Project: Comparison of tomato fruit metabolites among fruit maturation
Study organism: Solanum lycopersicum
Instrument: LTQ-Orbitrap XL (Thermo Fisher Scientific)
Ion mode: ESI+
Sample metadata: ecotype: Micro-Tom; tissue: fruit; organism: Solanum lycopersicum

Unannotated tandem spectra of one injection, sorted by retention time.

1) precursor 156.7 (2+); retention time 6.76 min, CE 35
peak_mz	norm. int.
156.4	100

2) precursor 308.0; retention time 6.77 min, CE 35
peak_mz	norm. int.
307.7	100
265.6	2
289.7	1
290.8	1
279.8	1
289.1	1
248.8	1
262.9	1
280.8	1
239.8	1
298.9	1
277.8	1
296.9	1
222.8	1
147.8	1
234.1	1
232.9	1
205.9	1
226.9	1
198.8	1
168.9	1

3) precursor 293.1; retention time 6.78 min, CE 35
peak_mz	norm. int.
292.8	100
274.8	1

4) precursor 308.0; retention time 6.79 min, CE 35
peak_mz	norm. int.
307.7	100
265.6	2
289.7	1

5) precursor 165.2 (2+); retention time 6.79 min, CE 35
peak_mz	norm. int.
164.9	100
156.6	1

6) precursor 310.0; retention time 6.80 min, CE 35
peak_mz	norm. int.
309.7	100
267.7	2
291.7	1

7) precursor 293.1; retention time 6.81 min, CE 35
peak_mz	norm. int.
292.9	100
274.8	1
275.8	1

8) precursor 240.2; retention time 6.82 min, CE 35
peak_mz	norm. int.
239.8	100
221.9	2

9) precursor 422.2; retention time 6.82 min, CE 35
peak_mz	norm. int.
404.5	100
242.5	80
224.7	72
206.7	33
403.6	16
386.6	14
421.9	10
385.9	4
368.8	2
188.9	2
223.0	2
402.0	2
376.7	1
358.5	1

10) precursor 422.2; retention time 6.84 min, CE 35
peak_mz	norm. int.
404.5	100
224.7	80
242.6	69
206.7	36
403.9	22
241.9	21
386.5	18
422.0	11
385.6	3
403.0	3
368.6	2
358.5	2
188.9	1
390.6	1

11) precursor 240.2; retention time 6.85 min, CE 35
peak_mz	norm. int.
239.8	100
221.9	1

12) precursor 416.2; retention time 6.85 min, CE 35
peak_mz	norm. int.
415.9	100
253.9	9
254.9	3
370.8	1
398.9	1

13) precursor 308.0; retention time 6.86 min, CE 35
peak_mz	norm. int.
307.7	100
265.7	2
290.7	1
279.8	1

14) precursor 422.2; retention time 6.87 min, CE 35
peak_mz	norm. int.
404.6	100
224.8	66
242.7	62
206.7	32
403.7	20
224.1	16
386.6	15
241.9	11
421.8	7
385.7	4
368.7	3
189.0	1
376.7	1

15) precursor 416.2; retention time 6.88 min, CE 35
peak_mz	norm. int.
415.9	100
253.9	9
254.9	2
370.7	1

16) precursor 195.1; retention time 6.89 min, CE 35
peak_mz	norm. int.
194.8	100

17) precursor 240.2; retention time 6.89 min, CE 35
peak_mz	norm. int.
239.8	100
221.8	1

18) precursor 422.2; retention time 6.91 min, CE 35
peak_mz	norm. int.
404.5	100
224.7	74
242.6	61
206.9	34
403.7	21
241.9	13
386.7	13
224.1	12
422.0	7
386.0	6
368.7	3
358.7	2
188.8	1
376.5	1

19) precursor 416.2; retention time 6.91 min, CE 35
peak_mz	norm. int.
415.9	100
253.9	9
255.0	2

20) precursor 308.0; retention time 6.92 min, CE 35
peak_mz	norm. int.
307.7	100
265.6	2
290.7	1
289.7	1

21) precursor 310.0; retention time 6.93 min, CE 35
peak_mz	norm. int.
309.7	100
267.7	2
291.7	1

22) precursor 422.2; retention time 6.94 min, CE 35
peak_mz	norm. int.
224.6	100
404.5	98
242.7	51
206.9	43
242.1	25
403.8	22
386.7	13
421.9	6
385.8	5
368.8	3
402.2	2
188.7	1
240.6	1

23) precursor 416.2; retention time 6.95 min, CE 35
peak_mz	norm. int.
416.0	100
253.8	10
254.9	2

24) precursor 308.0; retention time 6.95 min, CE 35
peak_mz	norm. int.
307.7	100
265.7	2
289.7	1
290.7	1

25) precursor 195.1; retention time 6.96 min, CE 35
peak_mz	norm. int.
194.8	100

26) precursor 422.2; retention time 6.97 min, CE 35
peak_mz	norm. int.
404.4	100
224.6	94
242.6	59
206.9	43
386.5	17
403.5	11
422.0	7
241.7	6
368.8	4
385.6	1
223.1	1
188.8	1

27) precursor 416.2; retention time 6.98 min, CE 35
peak_mz	norm. int.
415.9	100
253.9	10
254.9	2
398.2	1

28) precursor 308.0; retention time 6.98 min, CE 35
peak_mz	norm. int.
307.7	100
265.7	2
289.7	1
290.8	1

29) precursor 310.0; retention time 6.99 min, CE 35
peak_mz	norm. int.
309.7	100
267.7	3
291.7	1

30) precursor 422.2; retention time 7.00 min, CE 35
peak_mz	norm. int.
404.4	100
224.6	82
242.5	49
206.8	44
223.9	12
386.8	10
241.7	8
386.1	7
421.8	5
403.1	3
368.8	2
240.4	1
188.8	1
376.7	1

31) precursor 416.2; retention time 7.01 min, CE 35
peak_mz	norm. int.
415.9	100
253.9	13
254.9	3
370.8	1

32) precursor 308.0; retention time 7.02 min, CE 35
peak_mz	norm. int.
307.7	100
265.7	3
289.8	1
290.8	1

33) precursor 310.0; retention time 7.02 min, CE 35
peak_mz	norm. int.
309.7	100
267.7	2
291.7	1

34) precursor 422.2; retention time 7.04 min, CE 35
peak_mz	norm. int.
224.6	100
404.5	98
206.8	54
242.6	54
386.4	21
403.9	20
223.9	12
241.8	11
421.9	6
403.3	5
368.9	4
240.4	2
402.5	2
188.9	2

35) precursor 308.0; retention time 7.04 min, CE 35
peak_mz	norm. int.
307.7	100
265.6	3
290.7	1
279.8	1
244.9	1
262.7	1
277.7	1
271.7	1
247.9	1
213.8	1
257.8	1
259.8	1
239.9	1
280.9	1
288.2	1

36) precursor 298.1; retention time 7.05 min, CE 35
peak_mz	norm. int.
297.8	100
135.7	5
279.8	1

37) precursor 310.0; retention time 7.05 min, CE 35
peak_mz	norm. int.
309.7	100
267.6	2
291.7	1
281.8	1

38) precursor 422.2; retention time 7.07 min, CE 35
peak_mz	norm. int.
224.6	100
404.4	92
206.8	49
242.6	47
386.5	14
403.5	9
241.8	7
421.9	5
368.8	4
385.9	3
402.5	2
188.9	2

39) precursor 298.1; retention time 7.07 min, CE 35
peak_mz	norm. int.
297.8	100
135.8	5
162.8	1

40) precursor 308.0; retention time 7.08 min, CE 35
peak_mz	norm. int.
307.7	100
265.7	2
290.8	1
279.7	1
